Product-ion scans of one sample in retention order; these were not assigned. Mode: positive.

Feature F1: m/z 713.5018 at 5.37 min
peaks <- data.frame(mass_to_charge = c(711.383, 663.726, 656.185, 401.223, 365.176, 318.240, 317.210, 280.917, 280.257, 157.101),
  ab = c(939, 630, 630, 880, 571, 999, 571, 559, 571, 678))

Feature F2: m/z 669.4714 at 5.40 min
peaks <- data.frame(mass_to_charge = c(565.245, 437.224, 419.223, 388.144, 355.231, 354.219, 335.192, 329.181, 228.130, 100.019),
  ab = c(999, 763, 735, 735, 804, 749, 735, 763, 735, 860))

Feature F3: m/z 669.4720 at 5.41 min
peaks <- data.frame(mass_to_charge = c(667.388, 588.872, 498.301, 478.240, 397.229, 336.249, 319.209, 287.143, 237.071, 149.094),
  ab = c(594, 540, 531, 522, 540, 999, 522, 558, 531, 828))

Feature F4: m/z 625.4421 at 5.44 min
peaks <- data.frame(mass_to_charge = c(506.155, 464.225, 457.240, 443.103, 312.260, 277.230, 267.181, 217.107, 187.150, 149.062),
  ab = c(888, 791, 791, 804, 999, 874, 791, 777, 763, 763))

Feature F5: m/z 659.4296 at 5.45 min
peaks <- data.frame(mass_to_charge = c(657.258, 626.137, 613.374, 540.191, 373.226, 365.211, 341.215, 324.199, 225.166, 131.083),
  ab = c(759, 771, 860, 784, 797, 999, 974, 822, 696, 974))

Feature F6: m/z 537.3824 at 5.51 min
peaks <- data.frame(mass_to_charge = c(535.279, 491.327, 304.321, 287.142, 279.191, 261.098, 259.132, 177.088, 147.120, 123.076),
  ab = c(303, 313, 308, 308, 999, 298, 487, 393, 293, 383))

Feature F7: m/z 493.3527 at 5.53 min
peaks <- data.frame(mass_to_charge = c(457.253, 358.237, 307.705, 282.912, 267.222, 243.119, 239.073, 201.131, 155.068, 111.042),
  ab = c(613, 670, 647, 636, 749, 931, 613, 602, 999, 602))

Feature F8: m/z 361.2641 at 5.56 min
peaks <- data.frame(mass_to_charge = c(359.264, 359.215, 359.192, 295.173, 272.121, 270.089, 256.179, 203.105, 164.120, 159.040),
  ab = c(301, 999, 402, 271, 266, 291, 271, 296, 256, 266))

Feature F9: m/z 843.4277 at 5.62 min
peaks <- data.frame(mass_to_charge = c(729.304, 653.273, 567.236, 481.203, 471.174, 395.165, 385.146, 368.139, 309.125, 281.100),
  ab = c(352, 565, 412, 368, 445, 999, 747, 588, 500, 472))

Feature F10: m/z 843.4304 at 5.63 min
peaks <- data.frame(mass_to_charge = c(653.275, 557.233, 539.198, 481.201, 397.235, 396.175, 395.169, 367.137, 281.100, 195.061),
  ab = c(470, 395, 353, 999, 336, 453, 407, 340, 340, 336))

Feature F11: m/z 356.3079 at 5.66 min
peaks <- data.frame(mass_to_charge = c(243.133, 229.127, 228.132, 227.127, 222.234, 165.087, 147.113, 145.104, 139.075, 121.063),
  ab = c(49, 50, 106, 999, 57, 82, 55, 58, 65, 166))

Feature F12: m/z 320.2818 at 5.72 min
peaks <- data.frame(mass_to_charge = c(318.213, 301.211, 259.128, 242.288, 241.148, 162.972, 110.108, 109.102, 105.067, 93.070),
  ab = c(999, 519, 342, 326, 353, 431, 320, 425, 320, 458))

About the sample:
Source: Cyanobacteria
Instrument: maXis
Preparation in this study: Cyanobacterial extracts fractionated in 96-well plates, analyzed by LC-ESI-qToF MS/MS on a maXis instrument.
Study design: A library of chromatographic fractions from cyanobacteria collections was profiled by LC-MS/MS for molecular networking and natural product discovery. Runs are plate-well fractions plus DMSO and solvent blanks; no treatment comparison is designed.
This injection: method: LC-ESI-qToF MS/MS, maXis
Dataset: Cyanobacteria
MassIVE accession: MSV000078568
